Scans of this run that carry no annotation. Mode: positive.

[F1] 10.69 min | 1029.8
'159.0': 0.10
'227.0': 0.23
'279.1': 0.10
'322.9': 0.10
'351.1': 0.25
'352.9': 0.14
'522.6': 1.00
'522.7': 0.10
'523.6': 0.19
'524.6': 0.11
'525.6': 0.10
'917.6': 0.11
'938.3': 0.10
'969.7': 0.10
'1026.7': 0.11
'1027.7': 0.12
'1029.7': 0.14
'1029.8': 0.19

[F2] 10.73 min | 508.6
'227.0': 0.03
'228.0': 0.03
'256.3': 0.10
'270.3': 0.05
'284.3': 0.09
'285.3': 0.06
'302.8': 0.03
'323.8': 0.03
'324.9': 0.03
'335.8': 0.03
'341.2': 0.03
'395.4': 0.03
'421.2': 0.03
'453.8': 0.03
'502.3': 0.03
'506.5': 0.03
'506.6': 0.03
'508.5': 1.00

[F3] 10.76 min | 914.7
'153.1': 0.26
'159.0': 0.26
'199.0': 0.27
'226.9': 0.29
'351.1': 1.00
'390.3': 0.27
'495.6': 0.41
'566.2': 0.27
'648.8': 0.37
'746.5': 0.29
'801.5': 0.27
'857.6': 0.38
'858.6': 0.46
'859.6': 0.34
'909.7': 0.27
'911.6': 0.30
'912.6': 0.32
'914.7': 0.67

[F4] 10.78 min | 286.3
'50.1': 0.05
'81.8': 0.05
'83.3': 0.08
'126.4': 0.06
'206.0': 0.06
'216.9': 0.05
'224.2': 0.06
'226.0': 0.06
'243.9': 0.08
'246.9': 0.05
'261.9': 0.06
'262.9': 0.06
'272.4': 0.06
'278.0': 0.07
'284.3': 0.15
'284.3': 0.06
'285.9': 0.07
'286.3': 1.00

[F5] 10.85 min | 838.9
'100.5': 0.10
'138.1': 0.10
'159.0': 0.28
'193.9': 0.11
'201.0': 0.10
'222.0': 0.10
'227.0': 1.00
'293.1': 0.10
'362.9': 0.23
'430.9': 0.44
'498.9': 0.13
'566.9': 0.32
'575.1': 0.11
'634.9': 0.12
'653.6': 0.10
'702.9': 0.30
'761.0': 0.10
'836.2': 0.11

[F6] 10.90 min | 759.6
'159.0': 0.09
'216.9': 0.05
'226.9': 0.14
'284.8': 0.05
'392.3': 0.04
'423.2': 0.04
'430.9': 0.04
'488.9': 0.05
'517.3': 0.06
'518.3': 0.04
'522.6': 0.05
'535.3': 0.07
'538.4': 0.05
'556.8': 0.05
'624.8': 0.04
'647.4': 0.18
'648.4': 0.10
'759.6': 1.00

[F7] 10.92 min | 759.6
'135.0': 0.11
'227.0': 0.23
'280.2': 0.07
'283.2': 0.07
'352.8': 0.07
'383.1': 0.07
'388.9': 0.07
'423.2': 0.07
'423.8': 0.07
'474.9': 0.08
'488.9': 0.07
'535.3': 0.16
'536.3': 0.14
'604.5': 0.08
'647.4': 0.23
'648.5': 0.22
'649.4': 0.08
'759.6': 1.00

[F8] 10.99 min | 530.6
'99.0': 0.02
'100.6': 0.03
'146.1': 0.03
'159.0': 0.03
'171.9': 0.03
'227.0': 0.33
'259.9': 0.03
'294.9': 0.03
'419.4': 0.04
'430.5': 0.03
'462.8': 0.03
'502.9': 0.03
'517.8': 0.03
'527.3': 0.03
'528.3': 0.03
'528.5': 0.07
'530.4': 0.03
'530.5': 1.00

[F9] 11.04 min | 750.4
'227.0': 0.10
'242.9': 0.06
'253.1': 0.04
'379.9': 0.05
'430.9': 0.05
'447.9': 0.05
'685.4': 0.05
'693.4': 0.07
'695.4': 0.05
'709.4': 1.00
'710.4': 0.49
'711.4': 0.51
'711.7': 0.04
'712.4': 0.31
'713.4': 0.07
'747.6': 0.08
'748.6': 0.06
'750.5': 0.04

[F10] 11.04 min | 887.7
'159.0': 0.11
'226.9': 0.16
'352.8': 0.11
'362.9': 0.15
'514.9': 0.11
'531.2': 0.15
'549.3': 0.11
'591.3': 0.30
'608.3': 0.30
'609.3': 0.19
'611.3': 0.13
'666.4': 0.11
'719.9': 0.11
'775.5': 0.22
'812.8': 0.14
'885.6': 0.17
'887.6': 0.33
'887.7': 1.00

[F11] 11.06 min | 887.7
'147.1': 0.07
'160.3': 0.09
'227.0': 0.26
'351.0': 0.08
'362.9': 0.15
'380.4': 0.07
'494.6': 0.10
'575.3': 0.09
'591.3': 0.12
'592.3': 0.11
'608.3': 0.11
'609.3': 0.23
'610.3': 0.09
'775.5': 0.11
'884.6': 0.09
'885.7': 0.13
'887.6': 0.28
'887.7': 1.00

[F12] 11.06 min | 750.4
'179.1': 0.04
'227.0': 0.05
'556.8': 0.04
'634.3': 0.04
'653.3': 0.04
'693.4': 0.04
'694.4': 0.06
'709.4': 1.00
'710.4': 0.28
'711.1': 0.05
'711.4': 0.49
'712.4': 0.20
'713.4': 0.07
'725.3': 0.04
'747.6': 0.07
'747.9': 0.05
'748.6': 0.05
'750.6': 0.05

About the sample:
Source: Cyanobacteria
Instrument: maXis
Preparation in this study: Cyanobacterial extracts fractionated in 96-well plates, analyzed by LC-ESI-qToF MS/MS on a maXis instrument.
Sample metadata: method: LC-ESI-qToF MS/MS, maXis
Project: Cyanobacteria
Repository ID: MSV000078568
